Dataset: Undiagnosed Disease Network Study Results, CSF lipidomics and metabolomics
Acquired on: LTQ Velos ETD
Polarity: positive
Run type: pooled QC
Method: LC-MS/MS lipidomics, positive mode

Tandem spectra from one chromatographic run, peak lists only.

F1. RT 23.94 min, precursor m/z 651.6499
155.127		2
157.146		2
159.203		2
169.180		3
171.139		2
173.127		2
183.131		3
185.144		2
197.118		3
209.150		3
239.208		3
251.207		2
253.226		2
265.316		2
311.336		2
341.326		22
385.464		2
591.581		3
593.607		100
595.458		2
633.656		42
634.535		3

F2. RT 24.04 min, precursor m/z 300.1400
122.960		5
178.954		8
194.820		11
216.865		14
226.060		4
237.232		9
241.210		13
245.104		14
272.852		5
282.191		56
283.216		100

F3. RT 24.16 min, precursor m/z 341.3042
79.085		2
81.080		22
85.091		10
89.035		2
95.096		37
97.078		35
99.133		4
103.088		2
109.081		27
111.087		21
123.107		21
135.173		3
137.159		19
179.161		4
193.224		2
201.116		3
247.291		2
249.276		12
265.203		4
267.235		50
285.268		100
323.273		3

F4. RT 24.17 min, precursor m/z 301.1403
159.126		7
189.065		13
197.196		6
223.094		6
240.241		100
245.152		10
255.281		8
283.093		41
284.214		8

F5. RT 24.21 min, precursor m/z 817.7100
184.044		100
185.050		28
186.029		10
739.666		2
757.576		5
798.840		3
799.780		31
800.710		1
801.663		1
817.703		24

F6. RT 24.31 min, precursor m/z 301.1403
175.126		1
227.232		1
240.261		13
241.174		1
245.096		2
255.270		1
258.176		1
259.314		1
271.147		1
283.194		2
284.128		1
301.143		100

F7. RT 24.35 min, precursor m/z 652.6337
236.160		10
245.076		11
297.194		15
311.248		21
452.359		12
523.561		15
564.310		7
567.738		7
576.526		14
592.546		7
594.485		10
599.152		8
607.452		7
614.414		8
616.338		17
617.838		15
620.308		10
621.061		9
634.504		70
635.354		100
636.250		6
645.766		6

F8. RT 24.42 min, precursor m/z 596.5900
283.314		2
310.335		69
311.309		100
312.321		32
328.347		20
329.310		36
330.296		11
578.600		2
579.497		1

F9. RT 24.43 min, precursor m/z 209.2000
83.107		2
139.144		36
149.015		100
152.153		5
166.993		62
173.036		1
177.124		1
182.199		33
191.050		73

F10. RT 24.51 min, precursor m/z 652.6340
309.353		7
311.284		8
400.378		8
516.045		7
522.567		11
535.130		12
565.815		7
567.279		14
568.012		8
582.680		6
592.134		16
593.007		27
594.369		39
595.374		14
596.469		15
606.380		6
615.395		8
616.860		37
617.749		6
634.673		100
635.512		94
644.104		11

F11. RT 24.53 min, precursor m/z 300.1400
96.973		7
124.096		19
139.026		23
165.169		20
175.228		9
194.172		12
225.095		11
226.127		32
240.034		58
241.211		26
241.969		11
242.953		8
245.127		61
257.127		18
282.279		49
283.168		100
283.926		52

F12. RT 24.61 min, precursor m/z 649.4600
147.117		1
189.164		1
347.178		4
348.181		5
349.184		1
385.230		1
386.233		2
403.241		1
404.244		2
441.293		8
442.296		18
443.299		5
592.400		6
593.404		3
649.466		100

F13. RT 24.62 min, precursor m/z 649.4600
347.343		5
348.353		4
385.358		7
386.385		9
441.415		51
442.365		100
443.346		8
536.406		3
591.675		7
592.516		40
593.489		4

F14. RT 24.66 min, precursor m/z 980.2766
147.066		30
149.045		52
167.055		4
207.033		24
221.084		83
225.043		39
239.095		17
266.999		19
281.051		100
285.010		21
295.103		4
299.062		46
324.987		4
326.966		13
341.018		93
344.977		12
355.070		72
359.029		43
400.985		16
415.037		34
429.089		17
475.004		7

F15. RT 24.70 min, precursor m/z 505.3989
235.139		6
252.983		25
384.867		8
387.447		9
388.910		9
390.014		8
416.208		6
420.894		8
445.229		24
446.112		7
447.088		21
449.218		15
459.384		8
461.162		6
463.228		9
469.922		9
483.848		7
487.445		71
488.343		38
494.089		15
496.843		100
497.527		17

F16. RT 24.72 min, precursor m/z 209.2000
69.052		1
139.113		31
140.173		2
149.002		100
153.176		6
167.038		45
168.095		1
182.164		33
189.810		4
191.007		78

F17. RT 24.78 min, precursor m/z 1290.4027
867.799		17
884.842		14
924.181		13
973.604		14
1008.069		18
1054.855		20
1073.714		25
1132.922		20
1149.120		16
1172.963		22
1173.741		27
1175.655		13
1176.265		20
1198.173		16
1206.724		55
1230.903		32
1231.802		27
1233.852		47
1255.105		28
1255.880		33
1272.753		100
1273.786		54

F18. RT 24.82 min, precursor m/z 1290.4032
922.505		22
950.564		21
1072.532		37
1105.678		23
1128.325		29
1129.647		28
1147.481		25
1152.074		23
1158.761		37
1204.817		35
1206.013		51
1227.750		47
1230.559		68
1231.816		43
1232.930		44
1242.972		58
1243.726		25
1244.725		26
1254.662		42
1271.842		81
1272.853		100
1275.271		51

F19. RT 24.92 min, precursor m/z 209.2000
137.867		1
139.106		27
149.007		100
150.054		1
153.152		7
163.010		1
166.195		4
167.155		52
168.026		1
169.068		2
173.151		2
182.164		37
189.994		4
191.108		80
197.045		3

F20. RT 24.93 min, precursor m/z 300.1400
130.001		11
170.971		7
188.994		48
202.090		26
225.033		29
241.171		37
243.113		13
244.141		21
245.179		46
258.268		20
272.035		11
282.279		100
283.317		58

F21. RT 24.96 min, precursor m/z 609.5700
323.373		82
324.379		100
325.394		95
326.397		100

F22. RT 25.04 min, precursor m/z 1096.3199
704.622		7
742.685		9
746.922		7
785.805		8
786.789		26
857.512		9
887.760		7
951.600		9
980.696		7
1002.312		14
1003.609		7
1011.797		13
1036.701		32
1038.052		28
1053.047		8
1059.324		8
1060.520		14
1076.330		13
1077.123		13
1077.785		59
1078.705		100
1080.062		8

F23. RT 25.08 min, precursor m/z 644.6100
257.147		4
341.253		3
343.328		2
373.425		2
408.290		2
459.283		15
524.745		2
526.939		3
559.461		4
567.988		2
584.421		5
585.143		8
586.425		11
587.271		7
588.343		4
601.954		4
608.357		3
609.514		8
614.584		3
626.642		25
627.475		100
628.553		3

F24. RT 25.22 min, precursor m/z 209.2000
121.144		1
139.178		19
148.991		100
152.030		6
153.114		4
166.165		4
166.987		45
167.942		1
181.112		2
191.005		75

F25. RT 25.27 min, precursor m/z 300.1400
106.118		14
111.101		22
168.029		25
202.215		10
210.183		18
211.098		6
213.210		41
240.091		33
240.786		20
243.181		4
245.159		85
255.129		35
256.305		21
271.174		23
282.285		100
283.155		18

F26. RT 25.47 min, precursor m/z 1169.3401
632.706		17
850.042		14
911.794		22
963.807		19
996.221		35
1026.421		22
1038.124		17
1048.887		16
1078.057		27
1084.630		59
1101.055		16
1110.992		20
1111.600		31
1112.552		18
1113.971		72
1123.955		19
1133.625		18
1134.967		41
1151.094		100
1152.065		65
1153.016		59
1167.384		20

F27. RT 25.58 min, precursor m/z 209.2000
139.152		29
149.003		100
163.208		2
167.028		47
182.223		28
189.978		2
191.023		81

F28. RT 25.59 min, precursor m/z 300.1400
108.015		9
127.077		5
146.175		8
163.150		4
168.080		36
222.164		8
239.044		8
240.222		32
242.132		8
258.889		21
263.039		14
282.279		54
283.259		100
291.356		27

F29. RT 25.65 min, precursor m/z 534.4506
186.057		10
256.168		5
257.066		3
371.180		4
415.014		3
416.055		4
419.162		3
436.417		4
449.963		3
460.357		3
474.172		3
475.232		7
476.404		7
477.214		6
489.694		3
499.476		3
506.172		7
506.827		4
515.783		4
516.440		27
517.301		21
534.457		100

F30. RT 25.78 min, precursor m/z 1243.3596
504.364		10
693.427		6
790.865		7
894.710		8
912.312		8
923.542		7
985.895		7
1053.089		8
1060.051		7
1093.068		9
1112.124		17
1128.838		8
1184.004		9
1185.324		24
1202.889		7
1204.973		7
1206.724		13
1208.246		17
1209.429		18
1212.877		10
1226.060		100
1227.280		76

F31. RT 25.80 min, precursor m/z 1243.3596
563.458		8
703.461		7
720.576		7
928.826		6
1054.833		8
1107.924		6
1110.231		5
1111.009		11
1111.906		10
1137.598		9
1183.891		13
1184.860		7
1189.224		7
1194.951		22
1207.886		21
1208.690		7
1209.926		7
1210.869		6
1225.007		81
1225.901		100
1227.864		12
1228.613		6

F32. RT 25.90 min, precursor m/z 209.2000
126.131		1
139.022		24
148.974		100
152.117		2
167.011		53
181.038		2
182.197		33
190.988		73
206.189		3

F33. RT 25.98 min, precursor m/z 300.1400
94.047		20
123.935		7
125.993		53
186.068		11
240.947		16
241.916		17
245.049		91
256.297		12
272.289		7
283.095		100

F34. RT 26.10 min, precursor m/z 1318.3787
649.639		29
738.340		38
886.510		14
933.953		18
944.007		11
990.788		13
1041.768		10
1049.895		38
1090.189		21
1119.516		9
1178.607		13
1200.430		37
1260.859		16
1268.864		15
1269.918		23
1277.621		17
1283.123		14
1287.130		30
1300.765		100
1301.782		15
1302.642		20
1304.958		8

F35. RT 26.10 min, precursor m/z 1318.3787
357.243		52
927.852		61
970.007		27
1085.048		35
1128.547		41
1185.144		72
1192.777		50
1203.891		54
1229.169		40
1239.715		66
1255.873		55
1259.925		48
1261.022		81
1261.808		32
1279.905		39
1282.058		28
1282.667		28
1285.979		77
1300.319		100
1301.071		56
1302.000		51
1316.469		67

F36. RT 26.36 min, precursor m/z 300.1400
80.097		7
108.001		5
138.150		5
142.029		9
151.008		12
178.148		19
182.033		14
198.158		18
199.901		4
207.236		14
214.269		7
240.033		63
241.849		26
243.194		11
255.165		8
257.216		5
265.168		8
282.266		100
283.289		47

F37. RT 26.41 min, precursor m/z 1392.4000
679.638		16
1041.782		26
1090.008		11
1225.353		17
1274.501		16
1285.499		79
1302.301		26
1321.669		38
1327.009		70
1333.960		14
1340.177		100
1347.928		14
1350.423		31
1357.009		16
1361.691		14
1374.334		71
1375.046		75

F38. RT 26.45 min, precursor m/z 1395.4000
355.100		20
879.988		32
976.988		19
984.859		51
1046.047		38
1069.975		21
1119.671		61
1140.819		48
1143.986		61
1167.865		60
1171.833		17
1175.995		50
1219.908		94
1304.917		18
1334.754		34
1351.339		31
1352.726		39
1371.086		32
1377.327		100
1378.016		27
1385.916		30
1387.651		22

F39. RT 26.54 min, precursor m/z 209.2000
69.059		1
139.127		15
149.042		100
152.144		3
153.177		4
167.035		46
167.951		1
191.041		91

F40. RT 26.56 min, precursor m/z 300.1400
106.138		11
160.993		13
166.967		10
168.074		4
183.012		14
200.032		4
201.136		5
215.197		6
228.033		4
229.170		3
240.207		17
241.183		17
241.981		15
245.163		14
256.074		12
258.096		13
269.161		13
283.316		100

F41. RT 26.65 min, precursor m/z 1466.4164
1182.406		24
1241.300		13
1265.953		18
1365.440		9
1381.870		40
1385.321		28
1399.232		14
1406.187		17
1407.166		41
1408.388		100
1411.162		37
1414.213		37
1424.807		45
1433.221		21
1434.237		36
1447.954		21
1448.976		65
1450.179		40

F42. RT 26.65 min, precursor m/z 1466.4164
525.916		33
593.012		13
629.952		57
667.505		44
691.628		12
840.080		71
1147.916		49
1260.874		28
1374.848		7
1380.728		40
1405.726		84
1406.752		22
1413.456		51
1429.246		15
1442.272		100
1447.399		27
1449.444		20
1450.278		28

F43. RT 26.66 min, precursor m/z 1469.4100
762.714		17
1225.717		39
1306.237		17
1310.329		12
1356.496		26
1377.708		15
1381.076		43
1381.953		12
1395.607		50
1400.702		42
1407.119		30
1408.112		31
1410.085		66
1410.943		22
1412.657		48
1413.999		22
1434.233		27
1439.174		35
1449.121		44
1450.439		100
1451.740		80
1452.725		19

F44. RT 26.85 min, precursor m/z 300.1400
155.175		21
174.081		5
211.244		17
214.185		50
240.112		34
241.082		16
245.251		43
258.941		22
262.251		27
264.167		7
268.264		11
282.150		100

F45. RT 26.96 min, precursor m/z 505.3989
251.290		9
253.035		100
267.039		12
281.057		29
282.086		18
283.148		23
294.327		9
348.879		9
371.251		10
388.193		14
389.774		19
404.039		9
417.167		19
445.144		27
447.195		38
464.314		9
469.357		14
486.683		9
487.368		63
488.271		53
489.034		9
497.011		63

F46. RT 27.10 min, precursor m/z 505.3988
174.142		8
252.989		78
254.044		9
268.978		28
279.267		8
281.045		23
282.084		11
283.107		22
299.201		10
331.946		11
343.010		8
417.066		30
418.146		6
437.376		6
445.487		8
447.055		35
448.142		9
468.913		7
469.771		9
487.458		67
488.370		100
497.099		20

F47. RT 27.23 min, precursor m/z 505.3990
253.053		65
266.988		13
269.029		15
281.184		7
282.096		6
309.189		4
327.208		5
349.283		6
363.179		5
365.295		11
429.223		11
436.399		4
445.067		11
446.026		9
447.201		24
462.190		6
463.160		5
470.169		4
487.381		63
488.265		100
496.182		5
497.047		30

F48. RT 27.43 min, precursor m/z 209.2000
139.151		17
149.001		100
153.165		4
167.067		42
173.190		1
182.128		22
189.993		2
191.058		78

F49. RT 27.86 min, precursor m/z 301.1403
121.130		38
163.184		20
170.965		30
189.125		27
195.203		23
241.167		25
242.925		30
245.168		93
282.267		30
283.245		100

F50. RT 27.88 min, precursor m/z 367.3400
135.079		55
147.150		49
149.131		42
159.123		74
161.116		84
173.156		45
175.129		42
189.147		46
201.181		41
203.133		89
215.143		52
217.139		45
229.205		54
231.180		73
241.263		71
243.202		67
255.191		70
257.185		100
271.214		62
285.230		59
297.253		44
311.244		57

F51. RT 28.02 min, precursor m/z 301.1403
110.959		1
121.131		2
136.059		1
147.063		1
172.109		1
173.114		2
175.075		4
189.196		4
203.206		2
216.195		2
230.857		2
240.240		23
243.190		1
245.263		6
259.162		1
273.178		2
283.221		8
301.138		100

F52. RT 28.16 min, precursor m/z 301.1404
135.136		1
161.108		1
175.202		1
189.132		1
240.269		20
245.152		5
258.999		1
273.303		2
282.278		1
283.329		2
284.329		1
301.137		100

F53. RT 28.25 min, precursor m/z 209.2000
100.131		8
139.074		22
149.043		100
153.183		5
167.096		45
181.071		2
182.217		30
191.024		86
192.059		2

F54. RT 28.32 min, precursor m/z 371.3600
135.088		28
147.145		28
149.169		23
161.136		31
162.192		30
163.177		25
189.196		23
190.179		28
203.207		23
204.200		31
216.197		42
220.264		25
230.215		34
234.275		34
243.238		39
244.237		100
245.246		34
258.238		53
259.281		40
260.244		54
274.284		45
288.278		45

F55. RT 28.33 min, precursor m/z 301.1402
109.129		13
121.121		18
135.136		10
147.169		12
149.170		17
161.160		15
175.161		29
179.180		12
189.167		50
190.083		8
203.239		17
204.254		5
205.263		11
207.244		5
218.147		7
231.238		19
239.140		6
240.224		100
241.254		6
245.118		23
273.296		4
283.229		26

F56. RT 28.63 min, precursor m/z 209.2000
100.133		10
123.122		1
135.174		1
139.159		21
140.096		3
149.005		100
167.092		48
190.987		77

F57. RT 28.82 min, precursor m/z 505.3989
252.966		38
269.090		28
292.304		11
306.831		15
343.275		9
347.165		8
365.379		13
387.045		28
417.278		10
419.236		16
429.221		21
433.441		17
445.341		37
447.152		47
448.088		23
460.229		10
463.218		11
469.027		19
470.495		15
487.231		47
488.245		100
497.094		74

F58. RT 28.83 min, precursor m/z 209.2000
139.046		21
139.980		2
149.029		100
152.164		3
153.184		7
166.988		46
173.224		2
182.152		27
191.004		67
192.241		2

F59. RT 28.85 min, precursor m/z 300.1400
167.124		4
171.106		3
178.167		7
186.146		4
218.137		7
227.227		7
240.100		36
242.017		13
258.075		6
265.191		11
282.188		12
283.280		100

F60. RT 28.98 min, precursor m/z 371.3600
135.104		33
147.136		32
148.113		29
149.154		33
161.123		36
162.168		41
176.174		34
190.168		42
203.178		32
204.196		45
216.212		50
230.207		33
234.226		35
243.227		42
244.213		100
245.229		52
258.245		62
259.267		49
260.263		60
261.265		37
274.262		57
288.234		54

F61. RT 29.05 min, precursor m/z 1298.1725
673.760		25
1042.917		8
1249.163		22
1252.739		12
1253.526		14
1262.111		9
1263.034		11
1266.881		12
1267.906		8
1269.973		8
1279.011		100
1279.915		19
1281.026		9
1282.188		26

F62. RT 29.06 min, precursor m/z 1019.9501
243.164		2
259.282		2
287.272		2
363.375		3
367.308		4
369.302		100
369.928		2
637.734		2
649.595		12
651.586		28
663.626		4
689.613		4
697.560		4
703.726		3
717.783		3
723.794		2
731.672		14
737.705		27
743.702		4
757.740		3
811.705		3
1019.965		18

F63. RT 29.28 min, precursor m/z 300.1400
106.073		9
155.113		8
168.108		20
178.150		7
179.216		27
195.245		16
199.123		9
208.201		9
226.230		29
241.975		63
244.196		7
245.113		11
264.075		29
282.241		100
283.290		41
286.168		30
